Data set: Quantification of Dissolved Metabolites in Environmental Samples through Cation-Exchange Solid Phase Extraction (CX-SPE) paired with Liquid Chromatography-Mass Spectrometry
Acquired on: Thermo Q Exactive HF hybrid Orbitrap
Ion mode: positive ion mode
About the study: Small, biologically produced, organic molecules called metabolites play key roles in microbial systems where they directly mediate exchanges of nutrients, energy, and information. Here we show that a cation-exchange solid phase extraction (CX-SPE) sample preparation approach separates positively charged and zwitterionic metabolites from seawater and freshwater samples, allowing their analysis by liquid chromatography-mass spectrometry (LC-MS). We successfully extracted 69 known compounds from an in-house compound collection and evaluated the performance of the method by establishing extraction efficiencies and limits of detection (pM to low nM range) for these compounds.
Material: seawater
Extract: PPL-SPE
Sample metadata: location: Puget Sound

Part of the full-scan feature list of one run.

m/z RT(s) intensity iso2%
650.978 485 3.2e4 -
188.128 485 2.4e4 -
288.144 485 2.4e4 -
312.040 485 2.3e4 -
336.146 485 1.9e4 -
102.055 485 1.9e4 -
374.181 485 1.6e4 -
328.160 486 9.3e4 -
142.123 486 2.6e4 -
400.197 486 2.5e4 -
127.061 486 2.0e4 -
209.128 486 1.9e4 -
100.040 486 1.8e4 -
100.051 486 1.8e4 -
512.503 487 2.1e4 -
182.118 487 1.9e4 -
120.066 488 6.9e4 -
547.073 488 6.2e4 -
355.934 488 3.8e4 -
497.118 488 3.4e4 -
312.144 488 3.1e4 -
166.086 488 2.6e4 -
195.113 488 2.1e4 -
428.191 488 1.9e4 -
307.129 488 1.7e4 -
341.104 488 1.5e4 -
420.120 489 5.1e4 -
275.103 489 2.4e4 -
82.049 489 1.8e4 -
293.113 489 1.6e4 -
208.097 490 2.4e4 -
369.101 490 2.1e4 -
496.219 490 1.8e4 -
140.071 490 1.6e4 -
678.996 491 3.2e4 -
98.060 491 2.2e4 -
229.199 491 2.1e4 -
164.107 491 1.7e4 -
89.108 492 2.4e4 -
153.102 492 2.2e4 -
136.076 492 2.1e4 -
225.086 492 2.0e4 -
108.081 492 1.9e4 -
208.170 492 1.8e4 -
115.050 492 1.5e4 -
261.121 493 2.2e4 -
217.107 493 1.7e4 -
105.045 494 1.0e5 -
578.274 494 7.2e4 -
252.137 494 3.5e4 -
398.125 494 2.5e4 -
109.101 494 2.1e4 -
254.139 494 1.9e4 -
174.124 495 9.6e4 -
413.987 495 9.1e4 -
445.667 495 4.1e4 -
126.077 495 4.0e4 -
382.200 495 2.3e4 -
312.041 495 2.1e4 -
141.102 495 2.0e4 -
151.032 495 1.9e4 -
379.172 495 1.9e4 -
156.102 495 1.7e4 -
406.203 496 2.9e4 -
233.112 496 1.8e4 -
106.053 497 5.0e4 -
138.055 497 3.2e4 -
67.030 497 1.9e4 -
397.398 497 1.7e4 -
140.959 498 2.3e4 -
170.027 498 2.3e4 -
78.956 498 2.2e4 -
237.087 498 1.9e4 -
141.051 498 1.9e4 -
456.027 499 8.8e4 -
353.936 499 7.5e4 -
474.144 499 4.1e4 -
467.147 499 3.4e4 -
100.087 499 2.2e4 -
512.503 499 1.7e4 -
298.176 499 1.6e4 -
312.165 499 1.6e4 -
136.021 500 5.7e4 -
369.101 500 2.3e4 -
371.229 500 1.7e4 -
164.007 501 6.7e4 -
236.081 501 4.3e4 -
176.092 501 2.5e4 -
184.108 501 1.9e4 -
212.324 501 1.7e4 -
179.064 501 1.7e4 -
124.040 501 1.6e4 -
138.969 502 1.2e5 -
405.199 502 1.0e5 -
340.123 502 3.1e4 -
178.108 502 2.8e4 -
224.100 502 2.7e4 -
170.117 502 2.3e4 -
352.047 502 2.2e4 -
140.118 502 2.1e4 -
212.164 502 1.9e4 -
313.143 502 1.8e4 -
166.975 502 4.8e4 -
251.223 502 2.8e4 -
254.138 502 2.5e4 -
396.167 502 2.2e4 -
85.040 502 1.8e4 -
421.048 502 1.7e4 -
128.071 502 1.6e4 -
208.170 502 1.6e4 -
125.038 502 1.6e4 -
160.108 503 3.6e4 -
579.277 503 2.2e4 -
381.109 503 1.9e4 -
406.056 503 1.9e4 -
162.009 504 1.3e5 -
431.014 504 1.0e5 -
447.159 504 9.0e4 -
284.134 504 6.6e4 -
458.024 504 3.7e4 -
133.063 504 3.5e4 -
100.051 504 2.5e4 -
297.160 504 2.4e4 -
181.097 504 2.4e4 -
143.118 504 2.2e4 -
680.994 504 1.9e4 -
414.175 504 1.9e4 -
551.210 504 1.7e4 -
240.142 504 1.7e4 -
153.066 504 1.6e4 -
89.060 504 1.5e4 -
126.137 505 7.0e4 -
80.132 505 3.1e4 -
295.129 505 2.6e4 -
216.066 505 2.6e4 -
141.066 505 2.2e4 -
145.985 505 2.1e4 -
238.108 505 2.0e4 -
267.134 505 1.9e4 -
126.086 505 1.7e4 -
137.071 505 1.7e4 -
143.081 506 5.0e4 -
153.102 506 1.9e4 -
266.139 506 1.8e4 -
252.123 506 1.8e4 -
216.124 506 1.8e4 -
268.117 506 1.6e4 -
90.055 507 2.5e4 -
121.076 507 1.7e4 -
198.185 507 1.7e4 -
106.053 508 6.1e4 -
550.709 508 3.2e4 -
579.688 508 2.6e4 -
135.044 508 2.5e4 -
253.105 508 2.2e4 -
158.096 508 1.9e4 -
374.181 508 1.6e4 -
388.196 508 1.5e4 -
294.952 509 2.9e4 -
370.186 509 2.2e4 -
372.961 509 2.1e4 -
294.134 509 2.0e4 -
253.118 509 1.9e4 -
105.045 510 9.8e4 -
370.962 510 3.9e4 -
143.040 510 1.6e4 -
256.154 511 3.9e4 -
215.139 511 2.8e4 -
312.040 511 1.8e4 -
176.139 511 1.7e4 -
141.102 511 1.6e4 -
136.994 511 1.5e4 -
209.015 512 2.5e4 -
122.060 512 1.6e4 -
144.927 513 2.0e4 -
304.175 513 1.7e4 -
289.176 513 1.6e4 -
256.118 514 3.3e4 -
226.211 514 1.6e4 -
105.074 515 6.3e4 -
140.057 515 2.3e4 -
86.097 515 2.0e4 -
237.086 515 2.0e4 -
76.076 515 1.6e4 -
105.045 516 1.1e5 -
106.053 516 5.5e4 -
68.050 516 2.1e4 -
339.621 517 1.2e5 -
212.033 517 9.3e4 -
461.139 517 5.7e4 -
179.035 517 5.3e4 -
196.097 517 4.7e4 -
227.204 517 2.6e4 -
97.065 517 2.0e4 -
275.091 517 1.9e4 -
288.144 517 1.9e4 -
217.107 517 1.7e4 -
105.070 517 1.7e4 -
656.253 518 7.1e4 -
181.033 518 3.0e4 -
